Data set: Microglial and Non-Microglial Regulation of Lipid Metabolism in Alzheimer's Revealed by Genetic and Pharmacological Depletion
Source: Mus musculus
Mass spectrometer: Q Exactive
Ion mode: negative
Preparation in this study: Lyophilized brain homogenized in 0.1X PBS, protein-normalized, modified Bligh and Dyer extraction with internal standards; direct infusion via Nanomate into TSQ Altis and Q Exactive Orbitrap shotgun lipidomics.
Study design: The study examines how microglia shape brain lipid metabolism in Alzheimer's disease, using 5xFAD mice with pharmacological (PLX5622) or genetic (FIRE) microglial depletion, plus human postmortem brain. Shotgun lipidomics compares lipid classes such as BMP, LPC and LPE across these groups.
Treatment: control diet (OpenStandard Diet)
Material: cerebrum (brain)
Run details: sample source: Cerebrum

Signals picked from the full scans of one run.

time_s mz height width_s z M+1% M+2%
176 743.540 2.0e4 3 - - -
176 615.336 2.0e4 8 - - -
177 871.946 1.9e4 4 - - -
177 601.257 1.9e4 5 - - -
177 602.426 2.1e4 8 - - -
177 781.530 2.0e4 5 - - -
177 803.560 2.0e4 5 - - -
180 820.947 2.1e4 4 - - -
180 858.943 2.1e4 3 - - -
180 667.321 2.0e4 16 - - -
180 808.946 1.7e4 5 - - -
181 627.408 2.0e4 3 - - -
183 752.846 2.0e4 12 - - -
184 860.540 2.2e4 3 - - -
184 809.430 2.1e4 6 - - -
184 704.958 2.1e4 4 - - -
184 827.516 2.2e4 3 - - -
184 682.474 1.8e4 4 - - -
186 774.940 2.0e4 8 - - -
186 854.588 1.9e4 8 - - -
186 779.576 2.0e4 8 - - -
186 745.555 2.0e4 4 - - -
187 843.591 1.9e4 4 - - -
187 615.336 1.9e4 11 - - -
187 712.985 2.2e4 10 - - -
187 821.543 2.2e4 7 - - -
187 861.591 2.2e4 5 - - -
187 585.471 2.2e4 4 - - -
187 940.946 2.1e4 6 - - -
187 743.539 2.1e4 4 - - -
187 796.444 2.0e4 10 - - -
187 581.431 1.7e4 5 - - -
187 835.403 1.7e4 7 - - -
188 909.927 2.1e4 4 - - -
188 766.513 2.1e4 5 - - -
188 924.933 1.6e4 6 - - -
188 774.527 2.1e4 9 - - -
191 673.391 2.1e4 17 - - -
191 876.584 2.0e4 11 - - -
191 785.551 1.9e4 4 - - -
191 833.650 1.8e4 4 - - -
191 686.855 1.7e4 5 - - -
192 742.955 2.2e4 17 - - -
193 615.521 2.2e4 7 - - -
193 907.530 2.0e4 7 - - -
193 745.556 1.7e4 7 - - -
193 951.831 1.7e4 5 - - -
195 850.927 2.2e4 4 - - -
195 871.946 2.1e4 21 - - -
195 796.445 2.0e4 6 - - -
195 779.576 2.2e4 6 - - -
195 781.531 2.2e4 6 - - -
195 789.525 1.8e4 7 - - -
197 835.402 1.9e4 7 - - -
197 795.515 1.8e4 6 - - -
197 575.268 2.2e4 4 - - -
197 656.443 1.7e4 8 - - -
198 724.264 2.2e4 8 - - -
198 650.941 1.8e4 5 - - -
199 961.935 2.2e4 7 - - -
199 846.525 1.9e4 6 - - -
199 598.707 2.1e4 4 - - -
199 821.543 2.0e4 7 - - -
199 831.535 1.9e4 3 - - -
199 729.560 1.9e4 4 - - -
199 834.946 1.8e4 3 - - -
199 888.847 1.7e4 3 - - -
200 822.524 2.0e4 3 - - -
201 769.390 1.8e4 8 - - -
201 608.950 1.8e4 5 - - -
202 958.937 1.7e4 3 - - -
202 861.591 2.1e4 6 - - -
204 808.946 1.9e4 7 - - -
205 824.572 2.1e4 3 - - -
205 907.531 1.9e4 4 - - -
205 724.497 1.8e4 8 - - -
205 902.950 2.1e4 7 - - -
205 789.525 2.1e4 5 - - -
205 809.430 1.8e4 5 - - -
205 919.835 1.6e4 3 - - -
205 820.947 1.6e4 4 - - -
206 859.930 2.0e4 5 - - -
206 841.924 2.0e4 5 - - -
206 862.553 1.9e4 6 - - -
206 839.504 1.9e4 4 - - -
206 744.433 1.8e4 6 - - -
206 674.374 1.7e4 4 - - -
206 860.541 1.6e4 3 - - -
207 630.375 2.2e4 5 - - -
207 940.947 1.8e4 3 - - -
207 892.945 1.8e4 3 - - -
208 712.438 2.1e4 9 - - -
208 724.264 1.9e4 9 - - -
208 779.576 1.9e4 5 - - -
209 766.568 2.2e4 6 - - -
209 740.959 1.9e4 11 - - -
211 840.932 2.1e4 17 - - -
212 594.238 2.2e4 24 - - -
212 817.931 2.0e4 4 - - -
212 601.358 1.5e4 5 - - -
212 961.936 2.2e4 9 - - -
212 902.950 2.2e4 15 - - -
212 919.835 1.8e4 4 - - -
213 846.525 2.1e4 10 - - -
213 759.475 2.0e4 6 2 139 -
213 769.389 2.0e4 10 - - -
214 888.478 2.2e4 9 - - -
214 918.944 2.2e4 25 - - -
214 796.510 2.2e4 16 - - -
214 861.942 2.1e4 11 - - -
214 667.321 2.0e4 4 - - -
214 704.958 1.9e4 7 - - -
214 686.854 1.8e4 3 - - -
214 588.678 1.9e4 3 - - -
214 573.289 1.8e4 5 - - -
215 627.408 2.2e4 14 - - -
215 724.264 2.1e4 16 - - -
215 598.706 2.0e4 5 - - -
215 888.847 1.8e4 7 - - -
216 681.354 2.2e4 7 - - -
217 712.483 2.0e4 6 - - -
217 974.931 1.9e4 5 - - -
217 940.945 1.8e4 5 - - -
217 876.427 1.8e4 2 - - -
218 828.511 2.1e4 6 - - -
218 585.471 2.1e4 5 - - -
218 712.438 1.8e4 3 - - -
218 893.618 1.6e4 3 - - -
218 834.945 1.4e4 4 - - -
219 667.321 1.6e4 4 - - -
219 818.485 1.4e4 4 - - -
220 658.937 2.1e4 8 - - -
220 745.555 1.9e4 12 - - -
220 845.644 1.7e4 6 - - -
221 806.528 1.9e4 7 - - -
221 791.938 1.8e4 4 - - -
221 758.968 1.6e4 3 - - -
222 800.930 2.1e4 6 - - -
222 601.513 1.9e4 13 - - -
223 840.952 2.1e4 17 - - -
223 724.447 2.0e4 10 - - -
223 712.438 1.9e4 10 - - -
223 902.836 1.9e4 4 - - -
223 868.560 1.8e4 6 - - -
223 724.498 1.6e4 6 - - -
224 907.530 2.2e4 5 - - -
224 722.969 2.0e4 4 - - -
224 888.478 1.9e4 4 - - -
224 554.343 1.9e4 6 - - -
224 845.607 1.7e4 4 - - -
224 831.535 1.6e4 10 - - -
224 853.575 1.5e4 5 - - -
225 726.437 2.0e4 7 - - -
225 860.541 1.8e4 8 - - -
225 674.374 1.7e4 8 - - -
225 838.538 2.2e4 11 - - -
225 575.268 1.8e4 10 - - -
225 790.955 1.7e4 3 - - -
225 560.958 1.7e4 5 - - -
225 704.958 1.6e4 8 - - -
226 784.985 2.2e4 5 - - -
226 769.390 1.5e4 4 - - -
227 646.953 1.5e4 4 - - -
228 876.427 2.2e4 9 - - -
228 958.789 1.7e4 4 - - -
229 601.358 1.9e4 4 - - -
229 781.531 1.7e4 4 - - -
229 615.520 1.5e4 3 - - -
229 820.561 2.2e4 2 - - -
229 712.985 2.2e4 4 - - -
229 552.271 2.0e4 6 - - -
229 774.527 2.0e4 12 - - -
230 918.944 2.1e4 3 - - -
230 724.964 1.8e4 4 - - -
230 623.465 1.7e4 3 - - -
230 573.289 1.3e4 5 - - -
233 805.470 2.0e4 3 - - -
233 926.423 2.1e4 6 - - -
233 861.592 2.0e4 5 - - -
233 902.950 1.8e4 6 - - -
234 769.389 2.1e4 4 - - -
234 886.937 2.1e4 7 - - -
234 615.521 2.0e4 5 - - -
234 822.926 2.0e4 14 - - -
234 560.588 2.0e4 7 - - -
234 766.568 1.9e4 7 - - -
234 575.465 1.8e4 5 - - -
234 840.932 1.8e4 4 - - -
234 729.560 1.6e4 7 - - -
234 614.462 2.0e4 8 - - -
234 924.933 1.8e4 4 - - -
234 641.536 1.8e4 4 - - -
234 834.946 1.8e4 5 - - -
235 602.426 2.1e4 5 - - -
235 862.976 2.0e4 4 - - -
235 745.555 1.9e4 6 - - -
235 789.525 1.9e4 3 - - -
235 971.764 1.8e4 5 - - -
235 854.588 1.6e4 3 - - -
235 790.956 1.6e4 6 - - -
235 845.644 1.7e4 6 - - -
235 601.514 1.7e4 5 - - -
236 598.707 1.7e4 4 - - -
